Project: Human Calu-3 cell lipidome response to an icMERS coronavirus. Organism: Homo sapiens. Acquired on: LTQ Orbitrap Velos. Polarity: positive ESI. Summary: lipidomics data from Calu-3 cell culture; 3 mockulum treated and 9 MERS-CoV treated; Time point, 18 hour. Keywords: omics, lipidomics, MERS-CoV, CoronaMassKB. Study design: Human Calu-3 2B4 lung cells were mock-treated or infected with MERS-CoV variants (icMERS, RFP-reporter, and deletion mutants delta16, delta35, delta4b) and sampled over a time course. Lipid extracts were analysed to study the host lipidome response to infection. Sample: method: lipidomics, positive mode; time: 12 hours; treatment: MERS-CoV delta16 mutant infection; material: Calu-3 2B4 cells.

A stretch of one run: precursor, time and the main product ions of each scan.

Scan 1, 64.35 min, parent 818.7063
[
mz=183.9890 int=100
mz=184.9911 int=38
mz=185.9931 int=23
mz=187.0154 int=3
mz=376.4536 int=3
mz=619.7259 int=2
mz=633.6460 int=39
mz=677.7165 int=2
mz=759.6545 int=13
mz=800.7883 int=33
mz=801.7449 int=2
]

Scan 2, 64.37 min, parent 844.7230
[
mz=184.0018 int=48
mz=185.0014 int=8
mz=659.6616 int=32
mz=682.7651 int=100
mz=785.5048 int=9
mz=826.7949 int=12
]

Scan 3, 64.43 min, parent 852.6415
[
mz=91.0540 int=3
mz=95.0853 int=3
mz=105.0697 int=2
mz=109.1010 int=2
mz=119.0855 int=4
mz=124.9998 int=3
mz=133.1012 int=2
mz=184.0733 int=100
mz=203.1794 int=4
mz=330.2793 int=3
mz=425.3991 int=30
mz=479.4090 int=2
mz=711.6288 int=32
]

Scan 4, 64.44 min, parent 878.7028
[
mz=124.9999 int=2
mz=184.0735 int=47
mz=185.0769 int=1
mz=878.7060 int=100
]

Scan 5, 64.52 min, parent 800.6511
[
mz=184.0142 int=100
mz=460.4186 int=2
mz=461.4807 int=3
mz=504.4258 int=4
mz=560.6088 int=2
mz=659.7495 int=12
mz=740.7222 int=18
mz=741.7011 int=6
mz=782.8806 int=2
]

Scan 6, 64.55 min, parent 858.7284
[
mz=184.0786 int=13
mz=385.3465 int=10
mz=465.2993 int=3
mz=474.3814 int=35
mz=496.4006 int=8
mz=543.1142 int=2
mz=659.7767 int=7
mz=673.7234 int=12
mz=678.7233 int=2
mz=695.6934 int=4
mz=696.8203 int=3
mz=717.7181 int=20
mz=735.7943 int=9
mz=798.0275 int=2
mz=799.2784 int=9
mz=800.1217 int=2
mz=800.8337 int=2
mz=815.6426 int=100
mz=816.7070 int=6
mz=822.8760 int=3
mz=840.1194 int=3
mz=840.7718 int=31
mz=849.8396 int=3
]

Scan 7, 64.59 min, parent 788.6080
[
mz=183.9871 int=100
mz=184.9387 int=2
mz=603.6309 int=10
mz=647.7437 int=4
mz=769.7353 int=2
mz=770.7333 int=4
]

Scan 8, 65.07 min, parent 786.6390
[
mz=183.9975 int=5
mz=294.2924 int=3
mz=313.2856 int=3
mz=364.2783 int=13
mz=367.3237 int=5
mz=392.3124 int=100
mz=395.3353 int=31
mz=420.3458 int=20
mz=423.4044 int=6
mz=448.3719 int=4
mz=474.4047 int=29
mz=645.6592 int=4
mz=768.6907 int=20
]

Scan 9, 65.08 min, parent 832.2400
[
mz=147.0657 int=25
mz=149.0450 int=86
mz=167.0555 int=11
mz=184.0735 int=41
mz=185.0771 int=7
mz=186.0778 int=4
mz=207.0326 int=15
mz=209.0114 int=3
mz=221.0845 int=91
mz=225.0432 int=46
mz=239.0952 int=30
mz=265.0203 int=4
mz=266.9991 int=38
mz=268.9782 int=4
mz=281.0514 int=100
mz=283.0305 int=4
mz=285.0098 int=78
mz=299.0620 int=73
mz=324.9868 int=8
mz=326.9662 int=22
mz=341.0179 int=49
mz=344.9768 int=29
mz=355.0703 int=90
mz=359.0288 int=38
mz=400.9849 int=33
mz=415.0370 int=18
mz=418.9953 int=11
mz=460.9525 int=5
]

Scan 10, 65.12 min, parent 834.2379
[
mz=147.0654 int=14
mz=149.0448 int=48
mz=184.0733 int=21
mz=207.0330 int=10
mz=221.0843 int=64
mz=222.0849 int=17
mz=223.0803 int=13
mz=225.0430 int=20
mz=239.0952 int=15
mz=281.0511 int=54
mz=282.0516 int=19
mz=283.0479 int=24
mz=285.0092 int=21
mz=299.0615 int=36
mz=300.0621 int=13
mz=301.0584 int=17
mz=341.0174 int=26
mz=342.0185 int=13
mz=343.0150 int=14
mz=355.0701 int=100
mz=356.0699 int=45
mz=357.0672 int=69
mz=359.0289 int=17
mz=360.0264 int=10
mz=361.0266 int=10
mz=415.0373 int=18
mz=416.0370 int=10
mz=417.0347 int=21
]

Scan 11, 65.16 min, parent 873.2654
[
mz=184.0194 int=48
mz=185.0581 int=17
mz=186.0043 int=6
mz=275.0006 int=9
mz=309.3604 int=15
mz=310.1794 int=5
mz=477.3658 int=5
mz=492.4847 int=6
mz=556.9919 int=4
mz=588.6785 int=5
mz=590.5767 int=9
mz=599.6349 int=93
mz=639.5253 int=6
mz=642.5277 int=5
mz=668.9647 int=5
mz=669.9066 int=5
mz=687.7804 int=78
mz=688.7944 int=6
mz=731.6817 int=11
mz=771.7515 int=5
mz=800.0209 int=5
mz=812.9151 int=13
mz=813.8176 int=100
mz=814.8354 int=55
mz=828.1862 int=5
mz=829.7420 int=10
mz=855.0798 int=49
mz=855.9090 int=36
]

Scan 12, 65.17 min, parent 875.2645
[
mz=488.4717 int=2
mz=600.7286 int=2
mz=601.7109 int=17
mz=689.7646 int=20
mz=690.7835 int=9
mz=691.6937 int=3
mz=692.6017 int=3
mz=733.8043 int=9
mz=734.7438 int=4
mz=752.6725 int=2
mz=815.0520 int=5
mz=815.6920 int=100
mz=816.6646 int=57
mz=831.6484 int=7
mz=832.6914 int=3
mz=856.9519 int=7
mz=857.9736 int=3
]

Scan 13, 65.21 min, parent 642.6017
[
mz=133.0475 int=51
mz=159.9573 int=46
mz=247.9741 int=59
mz=292.3025 int=100
mz=338.7418 int=49
mz=465.2064 int=46
mz=465.2311 int=45
mz=527.1190 int=54
mz=565.2983 int=48
]

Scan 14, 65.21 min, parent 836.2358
[
mz=120.9660 int=25
mz=147.0658 int=13
mz=149.0447 int=55
mz=164.0080 int=29
mz=184.0733 int=38
mz=221.0845 int=55
mz=222.0840 int=18
mz=223.0800 int=25
mz=225.0428 int=24
mz=239.0954 int=18
mz=281.0510 int=33
mz=282.0520 int=22
mz=283.0479 int=34
mz=285.0098 int=17
mz=287.0068 int=22
mz=299.0616 int=25
mz=300.0611 int=15
mz=301.0580 int=31
mz=343.0154 int=26
mz=355.0696 int=55
mz=356.0701 int=47
mz=357.0677 int=100
mz=358.0681 int=35
mz=359.0635 int=22
mz=361.0249 int=19
mz=417.0340 int=18
mz=652.6000 int=15
mz=792.6065 int=17
]

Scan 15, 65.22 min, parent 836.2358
[
mz=267.0720 int=7
mz=268.9777 int=7
mz=281.1023 int=14
mz=282.1047 int=9
mz=283.1871 int=13
mz=355.1263 int=48
mz=356.1163 int=46
mz=357.1321 int=100
mz=358.1271 int=38
mz=359.1228 int=29
mz=389.4246 int=8
mz=431.1855 int=12
mz=433.2138 int=7
mz=448.4550 int=27
mz=474.5002 int=20
mz=504.3256 int=5
mz=505.2512 int=16
mz=506.2524 int=8
mz=507.2562 int=11
mz=581.2523 int=6
mz=651.6965 int=6
mz=695.7430 int=7
mz=776.7339 int=16
mz=777.8138 int=27
mz=792.7684 int=51
mz=793.7990 int=16
mz=817.8229 int=6
mz=819.0938 int=20
]

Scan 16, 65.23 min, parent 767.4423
[
mz=184.0207 int=13
mz=340.0417 int=12
mz=375.4108 int=34
mz=392.2330 int=4
mz=393.4471 int=100
mz=498.5276 int=2
mz=619.9453 int=3
mz=620.7695 int=23
mz=621.8771 int=9
mz=625.7639 int=3
mz=626.7929 int=8
mz=641.8729 int=2
mz=642.7402 int=26
mz=643.7794 int=11
mz=646.7021 int=9
mz=647.7631 int=6
mz=668.7797 int=8
mz=669.6685 int=19
mz=707.6470 int=26
mz=708.6798 int=15
mz=710.7051 int=3
mz=711.7722 int=5
mz=723.7115 int=3
mz=748.5516 int=2
mz=749.1549 int=3
mz=750.2232 int=44
mz=750.9450 int=3
]

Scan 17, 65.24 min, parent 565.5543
[
mz=113.0831 int=15
mz=123.0119 int=7
mz=126.9957 int=15
mz=137.1045 int=6
mz=141.0260 int=16
mz=155.0697 int=23
mz=169.0885 int=26
mz=183.1217 int=23
mz=197.0980 int=20
mz=211.1362 int=11
mz=239.1753 int=20
mz=253.2054 int=44
mz=257.1894 int=8
mz=281.2547 int=22
mz=291.2854 int=45
mz=297.2692 int=39
mz=309.2645 int=100
mz=323.3434 int=7
mz=327.3411 int=6
mz=351.3732 int=20
mz=379.4000 int=29
mz=407.4557 int=35
mz=425.4746 int=15
mz=536.6575 int=9
mz=537.7401 int=12
mz=546.6113 int=5
mz=547.5901 int=23
mz=548.5359 int=5
]

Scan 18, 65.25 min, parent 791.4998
[
mz=95.0853 int=5
mz=97.1010 int=3
mz=109.1011 int=4
mz=111.1167 int=3
mz=123.1168 int=2
mz=124.9997 int=3
mz=146.9818 int=4
mz=184.0733 int=100
mz=185.0769 int=16
mz=186.0775 int=6
mz=322.0140 int=7
mz=606.5534 int=5
]

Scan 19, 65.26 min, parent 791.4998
[
mz=183.9336 int=41
mz=184.9397 int=8
mz=185.9987 int=3
mz=321.9216 int=20
mz=371.0301 int=3
mz=395.3585 int=2
mz=417.4627 int=41
mz=435.4091 int=100
mz=441.3297 int=3
mz=605.6100 int=16
mz=606.6120 int=86
mz=645.6683 int=17
mz=648.7449 int=3
mz=649.6891 int=16
mz=650.6790 int=9
mz=667.6371 int=23
mz=671.6127 int=6
mz=693.6417 int=10
mz=718.8066 int=2
mz=731.4838 int=8
mz=747.6566 int=5
mz=761.6853 int=3
mz=772.7665 int=7
mz=773.7855 int=11
mz=774.4929 int=18
]

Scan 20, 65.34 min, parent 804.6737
[
mz=184.0198 int=100
mz=185.0002 int=18
mz=186.0384 int=4
]

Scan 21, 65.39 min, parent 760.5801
[
mz=183.9651 int=100
mz=281.0234 int=2
mz=313.2306 int=6
mz=341.1743 int=3
mz=364.2920 int=9
mz=369.3743 int=9
mz=392.3248 int=32
mz=397.4550 int=3
mz=420.3428 int=14
mz=448.3862 int=40
mz=504.2704 int=3
mz=505.1309 int=4
mz=619.6768 int=10
mz=741.8041 int=3
mz=742.7338 int=15
]

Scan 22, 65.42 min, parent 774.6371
[
mz=183.9949 int=100
mz=221.0349 int=9
mz=222.0222 int=3
mz=223.1169 int=3
mz=295.0819 int=10
mz=296.0787 int=5
mz=297.0881 int=4
mz=369.1151 int=8
mz=370.1491 int=6
mz=371.1310 int=7
mz=390.3049 int=3
mz=445.2418 int=2
mz=633.7007 int=13
mz=731.6817 int=3
mz=755.7631 int=2
mz=757.0523 int=15
]

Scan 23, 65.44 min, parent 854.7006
[
mz=184.0056 int=100
mz=185.0019 int=5
mz=186.0481 int=2
mz=592.5941 int=2
mz=655.7495 int=3
mz=673.7874 int=7
mz=674.8018 int=7
mz=691.8583 int=2
mz=692.8362 int=3
mz=712.8148 int=2
mz=713.7880 int=73
mz=794.7757 int=9
mz=795.7450 int=8
mz=836.8836 int=3
]

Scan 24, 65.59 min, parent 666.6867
[
mz=99.1337 int=6
mz=104.0304 int=6
mz=161.1209 int=7
mz=218.8755 int=6
mz=220.1182 int=6
mz=256.2692 int=6
mz=266.2868 int=11
mz=267.2881 int=18
mz=309.2801 int=9
mz=311.2943 int=100
mz=346.1027 int=7
mz=354.9833 int=6
mz=361.7790 int=7
mz=413.4603 int=6
mz=414.3104 int=5
mz=497.2726 int=15
mz=498.2750 int=14
mz=530.1341 int=7
mz=648.6561 int=12
]

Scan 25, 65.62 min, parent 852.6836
[
mz=184.0107 int=100
mz=566.5696 int=2
mz=653.6613 int=3
mz=669.8538 int=3
mz=672.7779 int=3
mz=711.0699 int=5
mz=711.7640 int=56
mz=791.8420 int=4
mz=792.7629 int=58
mz=793.7648 int=51
mz=834.8901 int=3
]

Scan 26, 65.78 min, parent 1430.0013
[
mz=484.7144 int=15
mz=545.5878 int=23
mz=551.7562 int=29
mz=554.1874 int=34
mz=578.9312 int=21
mz=580.2798 int=35
mz=651.7072 int=29
mz=705.4860 int=15
mz=774.6614 int=17
mz=814.8749 int=17
mz=821.7472 int=19
mz=826.8641 int=17
mz=833.9382 int=20
mz=845.6821 int=19
mz=852.5533 int=27
mz=853.7937 int=24
mz=857.7023 int=36
mz=879.6089 int=23
mz=883.6620 int=49
mz=1230.2738 int=16
mz=1246.2025 int=22
mz=1260.7086 int=41
mz=1298.3584 int=30
mz=1360.8928 int=15
mz=1385.3798 int=16
mz=1387.0593 int=29
mz=1410.9454 int=35
mz=1412.0983 int=100
]

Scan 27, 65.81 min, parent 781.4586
[
mz=340.0007 int=16
mz=389.4314 int=41
mz=392.3668 int=2
mz=407.4072 int=100
mz=656.7614 int=7
mz=657.7090 int=4
mz=763.0450 int=3
mz=764.2979 int=27
]

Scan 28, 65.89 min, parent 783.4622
[
mz=184.1095 int=6
mz=340.0213 int=15
mz=341.0757 int=10
mz=342.1640 int=13
mz=389.4588 int=44
mz=407.4720 int=100
mz=408.4810 int=80
mz=409.5012 int=69
mz=599.6743 int=2
mz=723.6675 int=29
mz=724.6476 int=13
mz=764.0806 int=4
mz=765.4030 int=35
mz=766.4599 int=47
]

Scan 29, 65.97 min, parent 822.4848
[
mz=183.9676 int=100
mz=440.8602 int=3
mz=451.4462 int=3
mz=521.5146 int=2
mz=617.7708 int=2
mz=639.7054 int=2
mz=681.7614 int=5
mz=698.8985 int=3
mz=724.7109 int=5
mz=763.6035 int=70
mz=779.7017 int=7
mz=804.8220 int=5
mz=805.8232 int=4
]

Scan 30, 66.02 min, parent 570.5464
[
mz=157.0708 int=6
mz=171.0291 int=32
mz=185.0546 int=35
mz=248.1457 int=14
mz=409.4924 int=2
mz=423.4528 int=92
mz=437.4674 int=100
mz=451.4951 int=35
mz=534.7254 int=2
mz=551.0892 int=4
mz=552.4979 int=19
mz=553.4585 int=43
]
